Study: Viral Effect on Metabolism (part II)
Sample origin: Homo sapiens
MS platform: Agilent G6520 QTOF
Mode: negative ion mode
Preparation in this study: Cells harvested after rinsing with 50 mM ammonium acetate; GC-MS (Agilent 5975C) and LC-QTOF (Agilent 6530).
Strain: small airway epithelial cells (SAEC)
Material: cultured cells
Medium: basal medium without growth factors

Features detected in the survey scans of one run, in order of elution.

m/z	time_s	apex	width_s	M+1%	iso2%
341.028	2042	1.2e3	8	-	-
388.816	2042	8.1e2	25	-	-
297.151	2042	7.6e2	43	-	-
261.057	2043	1.6e3	99	-	-
430.971	2043	1.3e3	18	-	-
292.890	2043	1.1e3	52	-	-
580.956	2044	9.6e2	9	-	-
288.912	2044	9.3e2	10	-	-
156.953	2044	8.7e2	18	-	-
188.938	2045	8.6e2	12	-	-
255.024	2046	1.5e3	15	-	-
312.986	2046	1.0e3	21	-	-
706.986	2047	9.5e2	17	-	-
265.027	2048	8.3e2	19	-	-
254.139	2048	7.5e2	81	-	-
269.045	2049	8.9e2	13	-	-
135.971	2050	1.4e3	172	-	-
269.247	2050	1.3e3	38	-	-
288.909	2052	1.1e3	50	-	-
186.975	2052	9.3e2	116	-	-
183.009	2053	9.7e2	16	-	-
195.035	2053	7.9e2	10	-	-
366.052	2053	7.4e2	48	-	-
194.932	2054	1.4e3	55	-	-
197.001	2054	7.5e2	9	-	-
257.046	2054	7.4e2	9	-	-
530.966	2055	9.5e2	149	-	-
212.072	2055	8.1e2	12	-	-
250.031	2055	7.6e2	15	-	-
174.958	2056	1.4e3	37	-	-
248.051	2056	1.3e3	11	-	-
145.032	2056	8.1e2	27	-	-
194.058	2057	9.9e2	10	-	-
607.385	2057	8.3e2	9	-	-
188.941	2057	7.5e2	8	-	-
334.140	2058	8.2e2	12	-	-
419.237	2059	8.6e2	18	-	-
119.974	2059	7.4e2	13	-	-
352.034	2060	9.0e2	7	-	-
388.812	2060	7.7e2	21	-	-
174.955	2061	1.4e3	15	-	-
271.012	2061	9.9e2	6	-	-
211.062	2062	1.5e3	10	-	-
344.988	2063	1.1e3	30	-	-
311.169	2064	1.4e3	145	-	-
196.993	2064	8.1e2	12	-	-
1031.982	2064	8.0e2	23	-	-
345.091	2065	1.0e3	9	-	-
312.989	2065	9.0e2	9	-	-
194.056	2066	8.9e2	19	-	-
248.047	2067	1.1e3	16	-	-
155.947	2068	1.2e3	13	-	-
269.046	2068	9.9e2	11	-	-
233.923	2068	8.9e2	11	-	-
186.977	2068	7.7e2	13	-	-
132.999	2069	9.6e2	14	-	-
461.286	2070	7.4e2	8	-	-
307.014	2071	1.2e3	9	-	-
244.988	2071	7.9e2	15	-	-
287.102	2071	7.5e2	51	-	-
444.971	2072	1.4e3	49	-	-
125.010	2072	8.9e2	11	-	-
312.986	2073	9.4e2	24	-	-
345.084	2073	9.4e2	7	-	-
215.037	2074	1.3e3	18	-	-
137.029	2075	9.3e2	24	-	-
234.921	2075	7.9e2	5	-	-
347.011	2076	1.5e3	19	-	-
339.199	2076	1.2e3	39	-	-
956.975	2076	1.1e3	18	-	-
882.991	2076	1.1e3	13	-	-
480.972	2076	1.0e3	8	-	-
341.027	2076	9.8e2	21	-	-
279.231	2076	9.3e2	17	-	-
255.377	2076	8.4e2	41	-	-
336.326	2076	8.0e2	11	-	-
288.906	2078	8.2e2	10	-	-
416.271	2079	7.7e2	9	-	-
383.120	2080	8.4e2	19	-	-
244.985	2080	7.8e2	11	-	-
261.060	2081	1.4e3	11	-	-
194.905	2081	8.5e2	9	-	-
292.888	2082	9.2e2	8	-	-
250.032	2082	7.6e2	10	-	-
263.104	2082	7.6e2	7	-	-
248.050	2086	1.3e3	6	-	-
339.197	2088	7.5e2	7	-	-
530.967	2089	9.4e2	13	-	-
196.993	2089	7.6e2	8	-	-
344.981	2090	1.1e3	11	-	-
341.030	2090	1.1e3	13	-	-
271.015	2091	9.0e2	9	-	-
432.263	2092	9.5e2	69	-	-
297.032	2092	7.7e2	9	-	-
347.007	2093	8.1e2	8	-	-
480.969	2096	1.1e3	19	-	-
